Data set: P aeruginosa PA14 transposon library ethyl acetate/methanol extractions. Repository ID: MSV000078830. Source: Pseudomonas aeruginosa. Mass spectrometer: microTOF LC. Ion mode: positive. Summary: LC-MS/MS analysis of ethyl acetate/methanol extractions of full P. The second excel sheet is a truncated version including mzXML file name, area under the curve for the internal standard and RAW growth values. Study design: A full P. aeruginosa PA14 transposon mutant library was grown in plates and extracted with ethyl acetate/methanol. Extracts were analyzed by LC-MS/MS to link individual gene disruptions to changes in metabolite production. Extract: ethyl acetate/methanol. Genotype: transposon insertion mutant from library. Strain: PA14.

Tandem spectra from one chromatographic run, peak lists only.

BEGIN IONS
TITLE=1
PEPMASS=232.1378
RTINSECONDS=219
94.0748 42
118.0689 46
130.0636 39
133.0464 34
134.0555 30
146.0641 198
147.0671 176
159.0688 252
160.0679 46
161.0727 47
165.0036 49
172.0749 130
173.0831 34
175.0631 691
176.0628 98
177.0663 33
179.1052 30
183.9659 53
186.0644 27
188.0770 34
189.0757 66
194.9490 36
199.9917 42
204.9436 44
215.0852 48
230.1538 414
232.1339 999
END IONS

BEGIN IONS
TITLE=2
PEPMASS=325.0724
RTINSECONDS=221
70.9985 96
90.0328 64
95.0723 58
97.0844 58
100.0237 58
120.0403 74
126.0388 66
128.0536 66
133.0095 62
138.0552 68
139.0756 54
144.0477 52
146.0310 392
147.0725 70
149.0735 54
159.0325 50
163.0199 94
172.0398 362
175.0845 56
178.0233 70
178.9771 54
188.1153 60
190.0328 999
193.1376 82
204.0411 68
205.0558 78
206.0308 48
208.0419 54
222.0202 54
227.1400 56
242.0755 50
246.1387 60
281.0672 58
284.1747 54
293.1630 66
310.1884 68
END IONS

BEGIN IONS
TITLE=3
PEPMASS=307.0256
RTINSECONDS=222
95.0603 93
98.0035 83
116.0620 103
120.0439 89
121.0517 96
123.1222 112
141.9742 73
162.0610 99
163.0281 116
175.0316 175
178.0659 96
202.0973 79
203.0268 602
204.0343 146
213.0706 159
219.9904 999
220.9949 308
221.0620 96
221.9776 103
225.0029 93
227.9765 93
229.0364 79
234.9292 93
237.0976 96
241.1739 109
245.0898 152
261.0143 685
262.0244 122
263.0182 86
281.9548 89
286.1825 179
287.1753 76
288.1859 112
294.1789 122
305.0570 86
307.0251 245
END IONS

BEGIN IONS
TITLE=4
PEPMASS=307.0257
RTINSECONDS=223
84.0807 66
110.0711 69
113.0331 86
120.0386 44
124.0078 91
127.0499 61
136.0702 49
137.9054 61
148.9723 59
159.0645 78
174.0233 56
175.0300 181
199.0641 76
202.0247 88
203.0282 999
204.0319 164
205.0332 59
216.1009 66
219.8599 54
219.9926 433
221.9928 56
222.9423 51
227.1303 73
228.2075 66
229.0399 98
236.0637 61
241.0748 47
245.0797 47
252.0941 69
261.0180 646
262.0217 228
264.0118 54
286.1766 88
301.1286 51
305.1929 69
307.0233 78
END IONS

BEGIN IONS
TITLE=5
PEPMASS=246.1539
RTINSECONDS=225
102.0642 34
103.0518 37
104.0441 35
111.0431 29
116.0510 50
118.0343 42
120.0755 55
121.0868 30
130.0617 73
144.0553 35
145.0544 29
146.0589 93
147.0677 100
154.0722 36
155.0390 38
158.0599 105
159.0690 999
160.0740 80
162.0549 207
163.0639 37
164.0634 32
172.0779 305
173.0779 46
174.0779 54
175.0663 151
176.0722 113
182.9989 32
186.0941 373
187.0914 85
201.0658 33
202.0884 29
202.9592 58
228.1500 37
239.0900 40
244.1461 64
246.1512 771
END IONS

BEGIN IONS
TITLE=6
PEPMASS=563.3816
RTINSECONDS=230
158.1495 60
214.2166 54
221.0335 128
246.1186 71
259.1622 79
270.1682 68
278.9234 52
279.0659 84
284.1639 87
289.0196 60
293.1411 60
315.0343 65
323.0493 52
332.1400 54
333.9779 65
335.3072 68
355.0222 76
366.0841 98
394.6967 87
400.2499 52
443.1155 65
460.1555 93
486.3041 76
495.2565 68
510.7091 57
533.1919 57
563.3745 999
END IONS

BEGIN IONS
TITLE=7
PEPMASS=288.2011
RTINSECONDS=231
158.0637 23
159.0688 356
160.0750 105
172.0725 117
173.0816 27
184.0766 134
185.0870 44
186.0888 59
198.0903 64
199.0970 37
270.1864 999
271.1882 198
END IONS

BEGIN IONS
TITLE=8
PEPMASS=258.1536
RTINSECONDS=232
96.0447 62
106.0364 65
116.0483 76
138.9103 76
146.0616 89
156.0882 160
158.0533 93
159.0662 220
160.0723 120
162.0583 171
163.0525 102
166.0861 76
170.0975 73
171.0679 71
172.0723 227
173.0914 78
174.0581 129
175.0660 158
176.0727 89
182.1050 82
183.0693 229
184.0758 677
185.0805 194
186.0552 140
187.0693 65
197.0856 122
198.0910 999
199.0950 256
211.0970 96
212.1056 174
213.1054 67
225.1559 65
226.1207 105
227.0536 67
227.1248 65
240.1456 138
END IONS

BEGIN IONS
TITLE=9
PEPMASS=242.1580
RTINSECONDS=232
98.9713 78
130.0646 142
138.9854 61
146.0598 66
147.0648 83
154.0721 61
156.0723 73
158.0664 68
159.0681 999
160.0697 331
165.0854 83
168.0835 83
172.0813 400
173.0778 73
174.0507 137
175.0591 114
183.0591 56
184.0784 541
185.0893 116
186.0915 109
189.0755 73
197.0906 56
198.0909 56
200.1087 83
210.0853 66
212.1041 58
214.0953 68
225.0411 61
242.1546 430
END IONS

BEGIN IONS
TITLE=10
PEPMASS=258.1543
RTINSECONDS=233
130.0647 39
144.0418 21
146.0586 57
154.0660 32
156.0791 89
158.0607 219
159.0685 249
160.0723 124
162.0539 195
167.0738 28
170.0649 57
171.0695 54
172.0760 204
173.0818 49
174.0569 91
175.0638 72
176.0715 64
177.0496 24
183.0685 459
184.0753 865
185.0816 224
186.0573 204
187.0555 21
188.0744 57
196.0769 49
197.0807 45
198.0915 999
199.0948 209
202.0869 25
210.0892 38
212.1073 154
213.1141 38
226.1225 73
240.1392 55
END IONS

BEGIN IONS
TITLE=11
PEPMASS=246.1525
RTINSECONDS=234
91.0456 93
111.0496 57
120.0858 60
129.0768 76
130.0635 98
133.0462 86
146.0594 265
147.0715 153
148.0712 65
154.0720 115
159.0709 151
160.0871 62
174.0603 108
175.0625 777
176.0780 69
177.0805 84
179.0964 69
189.0751 67
198.0402 81
200.0705 62
202.0881 50
203.0679 72
206.0489 45
232.0947 84
244.1679 129
246.1514 999
END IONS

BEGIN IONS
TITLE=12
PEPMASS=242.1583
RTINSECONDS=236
146.0615 26
159.0684 212
160.0754 20
168.0809 184
169.0888 35
172.0753 82
173.0803 28
184.0772 999
185.0826 526
186.0843 92
187.1005 20
198.0921 36
242.1564 669
END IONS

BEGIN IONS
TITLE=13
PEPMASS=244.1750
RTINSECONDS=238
120.0445 8
130.0660 15
158.0612 19
159.0697 382
160.0723 57
172.0772 139
173.0827 29
184.0760 34
185.0835 23
186.0913 10
242.1550 26
244.1718 999
END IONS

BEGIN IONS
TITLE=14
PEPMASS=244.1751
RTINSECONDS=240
158.0624 15
159.0695 482
160.0725 59
172.0764 153
173.0798 48
175.0641 15
184.0731 12
186.0631 16
242.1526 21
244.1716 999
END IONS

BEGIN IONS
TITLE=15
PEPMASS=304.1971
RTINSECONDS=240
130.0697 33
146.0591 28
158.0587 70
159.0694 199
160.0719 54
162.0557 102
172.0744 32
173.0812 21
175.0649 24
176.0696 99
177.0695 25
183.0667 28
184.0772 140
185.0808 20
186.0605 35
188.0731 26
198.0924 188
199.0937 41
212.1065 45
240.1375 25
286.1820 999
287.1847 168
288.1855 42
END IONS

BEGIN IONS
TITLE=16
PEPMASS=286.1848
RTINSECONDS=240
86.0913 39
116.9494 41
121.0165 34
130.0634 67
133.0609 41
142.0300 53
145.0771 56
146.0569 60
159.0692 309
160.0779 999
161.0736 187
171.9860 42
183.0632 42
186.0550 88
195.0377 42
196.0652 44
205.0071 41
210.0888 69
212.0668 122
215.0288 46
227.1302 53
228.1015 44
268.1694 198
269.1841 65
284.1637 48
END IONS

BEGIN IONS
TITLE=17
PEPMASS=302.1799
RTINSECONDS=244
107.0892 74
130.0685 158
131.0760 56
146.0617 194
147.1267 58
150.9629 58
154.0643 66
158.0640 110
159.0692 999
160.0731 352
172.0764 220
174.0572 216
175.0645 210
176.0704 304
177.0822 56
184.0766 64
186.0564 619
189.0757 72
197.0818 80
198.0943 68
201.0789 402
202.0767 68
212.1136 66
214.0881 270
216.0907 58
228.1056 56
242.1182 88
243.1181 60
253.0163 60
256.1632 298
257.1702 104
267.0554 56
284.1660 66
286.1833 489
287.1947 68
302.1758 723
END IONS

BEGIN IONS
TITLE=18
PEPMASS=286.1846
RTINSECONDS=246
79.0504 71
85.8788 53
117.9790 38
146.0593 158
147.0650 53
156.0885 44
160.0742 55
170.0651 61
171.0765 53
172.0752 75
174.0540 97
175.0601 651
176.0619 65
186.0557 263
187.0621 138
188.0780 73
190.0851 63
190.9561 65
198.0944 53
199.0735 59
200.0924 40
201.0750 44
202.1025 75
208.0764 61
227.1212 57
232.0272 73
240.2348 154
241.2269 113
244.0933 61
255.9755 42
257.0576 53
270.0221 51
283.0159 63
284.1742 49
286.1810 999
END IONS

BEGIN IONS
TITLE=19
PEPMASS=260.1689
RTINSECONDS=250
105.0347 12
125.9961 19
131.1052 14
133.0537 16
134.0555 18
144.0428 15
146.0602 86
147.0684 84
148.0637 16
158.0611 37
159.0683 201
160.0698 37
162.0531 59
164.0634 13
168.0800 23
172.0766 39
173.0865 26
174.0556 11
175.0634 457
176.0667 63
184.0783 13
186.0919 80
188.0738 59
189.0844 24
195.0113 13
202.0860 20
203.0954 15
206.9835 15
214.1191 14
217.1091 15
218.0681 13
234.9391 14
245.1198 12
255.0582 15
258.1587 48
260.1669 999
END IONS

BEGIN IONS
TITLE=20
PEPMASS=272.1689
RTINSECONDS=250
145.0758 164
146.0583 204
147.0624 146
156.0831 88
157.0790 114
158.0617 70
159.0706 212
162.0600 222
168.0800 62
169.0814 80
170.1069 58
171.0871 64
172.0758 244
173.0901 92
174.0591 172
175.0653 474
176.0691 104
180.0789 70
182.1052 114
183.0706 304
184.0795 638
185.0820 352
186.0541 298
188.0736 60
189.0810 70
190.0498 74
198.0927 625
199.0892 116
214.0797 86
219.0605 76
226.1134 78
227.1480 74
229.1740 262
230.1719 58
270.1872 220
272.1681 999
END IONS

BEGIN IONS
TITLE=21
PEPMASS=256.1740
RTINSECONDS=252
116.9358 67
118.0896 62
130.0636 40
133.0537 88
143.1872 72
146.0605 315
147.0702 107
159.0704 280
161.0727 47
167.0651 42
170.0940 33
172.0749 262
173.0797 88
174.0832 95
175.0661 999
183.0724 56
184.0806 387
185.0852 251
186.0638 102
187.0477 37
188.0749 116
190.0849 49
195.1092 40
198.0954 176
202.0813 44
224.0860 42
230.9408 42
247.1498 69
256.1715 317
END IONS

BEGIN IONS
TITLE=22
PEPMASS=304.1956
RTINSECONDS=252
146.0570 135
158.0534 92
162.0611 230
175.0631 261
176.0651 184
178.0149 138
180.9782 127
183.0643 119
185.0741 73
186.0557 373
188.0964 146
189.0756 96
199.0744 88
200.0638 123
212.0966 108
214.0972 219
226.1261 85
228.1100 127
231.1734 138
240.1358 88
266.9512 92
280.0638 88
284.1685 104
285.9074 127
286.1779 999
287.1883 284
288.1636 54
302.1741 311
END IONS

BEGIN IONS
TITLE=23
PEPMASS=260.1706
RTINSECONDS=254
146.0612 105
147.0692 125
148.0727 18
175.0658 704
176.0683 72
188.0732 119
189.0774 35
260.1693 999
END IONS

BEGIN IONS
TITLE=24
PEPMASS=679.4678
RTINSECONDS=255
103.0583 29
214.9451 23
257.1903 31
258.1418 23
260.1672 55
261.1718 28
292.9669 34
310.1662 40
334.1297 30
352.0025 38
373.2044 23
402.8687 31
441.1592 26
574.6647 46
583.1147 35
644.0565 24
679.4611 999
END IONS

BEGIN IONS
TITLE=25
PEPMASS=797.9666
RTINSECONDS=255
256.1678 26
260.1656 999
261.1673 119
282.1465 74
298.1164 24
334.1344 50
352.1369 72
557.2704 43
575.2758 227
576.2827 124
577.2803 25
593.2888 81
594.2864 34
END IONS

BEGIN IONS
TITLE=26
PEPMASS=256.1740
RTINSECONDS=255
83.0553 24
93.0699 29
116.0484 29
117.0599 19
119.0892 20
145.0544 27
146.0587 20
147.0738 62
156.0406 23
158.0671 28
159.0696 259
160.0743 40
161.0485 23
167.0798 34
168.0837 111
169.0814 68
172.0762 140
173.0777 44
175.0650 245
176.0644 53
184.0763 820
185.0810 285
186.0882 72
187.0914 21
188.0699 128
189.0796 23
198.0899 71
199.1093 23
201.0929 23
204.0049 24
212.0972 25
219.0482 17
234.9392 17
256.1703 999
END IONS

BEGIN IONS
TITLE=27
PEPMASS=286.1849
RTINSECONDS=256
81.0692 25
89.0559 24
105.0674 24
143.9511 23
147.0418 22
159.0675 100
160.0760 68
161.0486 27
162.0532 45
172.0734 42
173.0798 30
174.0527 47
175.0629 69
176.0704 39
183.0724 27
184.0807 35
185.0830 19
188.0751 79
189.0752 20
191.0530 19
198.0944 48
199.0683 36
200.0708 419
201.0776 235
202.0862 67
210.0922 33
212.1085 42
214.0920 21
215.0965 20
216.1097 19
224.1083 34
230.1222 27
234.0609 20
238.1253 22
250.9725 27
286.1811 999
END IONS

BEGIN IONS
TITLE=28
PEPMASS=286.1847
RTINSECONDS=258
133.0538 84
137.0387 36
146.0659 33
147.0649 79
154.0678 49
155.0628 36
156.0724 36
159.0671 447
160.0712 52
162.0577 127
171.0578 44
172.0755 249
175.0688 155
176.0714 41
181.0554 36
183.0743 95
184.0794 203
186.0832 39
188.0740 148
189.0749 61
196.0680 111
198.0875 83
199.1003 35
200.0710 277
201.0800 107
202.0845 44
212.1043 99
214.0982 89
223.0092 36
225.1178 45
227.8998 36
230.1183 41
240.1458 39
268.1712 40
284.1597 105
286.1832 999
END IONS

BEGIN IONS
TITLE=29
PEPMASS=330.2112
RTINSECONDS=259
79.0617 78
117.0737 145
119.0058 67
130.0710 84
132.0484 78
133.0832 98
158.0583 192
159.0717 162
160.0793 108
161.1779 125
162.0531 98
172.0700 98
176.0709 132
183.0653 162
184.0756 351
185.0795 98
186.0866 108
187.0585 111
188.0726 307
196.0696 111
198.0954 101
199.1003 175
204.0673 138
214.0862 91
216.1022 240
224.1102 101
229.1104 91
272.0156 108
276.0463 105
282.1906 71
294.2010 95
312.1960 999
312.7422 71
313.2010 297
328.2025 71
330.2133 287
END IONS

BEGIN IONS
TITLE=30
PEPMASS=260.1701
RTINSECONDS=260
146.0609 80
147.0684 91
175.0649 488
176.0688 59
188.0730 83
189.0769 29
202.0877 11
260.1669 999
END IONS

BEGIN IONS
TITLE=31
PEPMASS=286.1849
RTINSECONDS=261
117.0393 76
120.0436 76
130.0635 67
144.0429 67
145.0468 63
147.0650 63
148.0328 69
158.0607 223
159.0704 306
160.0800 108
162.0560 113
163.0609 67
171.0682 65
172.0753 277
173.0844 141
174.0532 150
175.0621 271
183.0700 189
184.0742 267
185.0793 82
186.0902 85
187.0629 69
188.0698 286
196.0757 267
198.0949 312
199.0986 117
200.1042 117
202.0881 80
212.1049 128
213.1082 78
224.0827 82
240.1420 67
258.1522 65
259.1546 78
268.1649 76
286.1815 999
END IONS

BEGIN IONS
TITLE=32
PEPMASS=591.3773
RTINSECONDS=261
139.0758 53
187.1089 96
189.1021 57
207.0570 39
223.1522 49
251.9732 47
260.1634 43
261.1664 41
275.9088 65
281.1210 41
309.3138 39
348.9836 61
387.2362 41
409.2396 41
438.1390 59
451.2710 45
460.4297 61
487.3300 124
488.3311 47
503.3329 47
545.3651 169
546.3589 53
547.3860 53
573.1533 43
591.3714 999
END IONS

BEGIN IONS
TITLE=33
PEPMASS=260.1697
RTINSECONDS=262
130.0661 9
133.0547 11
146.0600 74
147.0686 82
159.0666 9
175.0645 456
176.0691 60
186.0573 38
188.0728 99
189.0803 21
258.1531 17
260.1671 999
END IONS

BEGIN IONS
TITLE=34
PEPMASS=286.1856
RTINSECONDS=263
116.0497 24
120.0458 30
130.0664 57
132.0445 31
144.0462 20
146.0592 54
156.0762 34
158.0617 261
159.0686 364
160.0746 100
162.0562 204
171.0678 38
172.0788 175
173.0815 38
174.0574 64
175.0638 113
176.0700 136
183.0672 222
184.0768 358
185.0842 100
186.0781 59
188.0703 106
196.0732 68
197.0855 40
198.0923 397
199.0955 75
202.0874 37
210.0899 59
211.1026 23
212.1061 172
213.1136 28
226.1298 43
240.1372 63
268.1689 69
269.1652 22
286.1833 999
END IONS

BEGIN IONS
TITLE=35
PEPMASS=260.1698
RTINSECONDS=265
146.0602 67
147.0691 91
174.0564 18
175.0644 443
176.0692 55
186.0569 75
187.0602 17
188.0717 77
189.0770 37
202.0852 9
258.1505 65
260.1672 999
END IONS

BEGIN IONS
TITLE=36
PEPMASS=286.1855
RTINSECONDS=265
116.0483 42
130.0625 60
132.0480 41
146.0547 40
156.0822 73
158.0577 125
159.0699 292
160.0739 130
161.0807 35
162.0558 113
170.0622 49
172.0744 180
173.0765 47
174.0571 66
175.0638 60
176.0724 58
183.0698 75
184.0750 334
186.0828 75
188.0680 44
189.0755 45
197.0839 40
198.0911 362
199.0937 108
200.0718 38
202.0860 97
212.1049 130
213.1068 58
217.0780 40
226.1287 37
240.1418 53
241.1541 51
254.1516 35
268.1736 42
284.1598 67
286.1816 999
END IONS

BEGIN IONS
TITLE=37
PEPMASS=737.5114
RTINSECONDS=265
133.0831 71
174.9749 60
176.1404 62
287.1805 41
288.1967 64
340.2861 47
420.7433 56
437.2028 36
438.1972 51
466.4529 45
545.4185 62
737.5005 999
END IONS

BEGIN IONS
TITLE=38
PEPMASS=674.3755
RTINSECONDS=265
72.0767 78
119.0752 101
173.0830 60
183.0246 55
241.9367 127
258.1470 161
260.1659 999
261.1710 463
281.1420 60
286.1827 167
287.1913 60
308.0144 55
404.0719 83
418.0933 72
437.1951 66
437.2982 55
460.2650 78
494.0658 92
529.2988 66
574.2670 60
610.5656 63
637.2960 66
END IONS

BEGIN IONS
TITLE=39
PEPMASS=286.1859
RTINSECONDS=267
116.0512 18
130.0655 29
132.0491 19
146.0610 72
156.0787 48
158.0609 160
159.0684 220
160.0744 63
162.0553 166
170.0643 28
171.0705 35
172.0761 208
173.0808 34
174.0567 71
175.0629 56
176.0714 106
177.0489 18
183.0700 188
184.0769 654
185.0818 179
186.0641 37
188.0742 38
189.0761 18
196.0775 36
197.0846 16
198.0924 651
199.0967 95
202.0885 35
210.0955 16
212.1083 93
213.1122 21
226.1234 99
240.1392 94
254.1573 21
268.1728 38
286.1824 999
END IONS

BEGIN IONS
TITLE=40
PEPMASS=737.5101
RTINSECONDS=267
208.1311 100
233.1738 72
251.1336 93
286.1765 90
357.2231 79
394.1647 96
419.1363 65
461.5372 72
481.2148 90
737.5005 999
END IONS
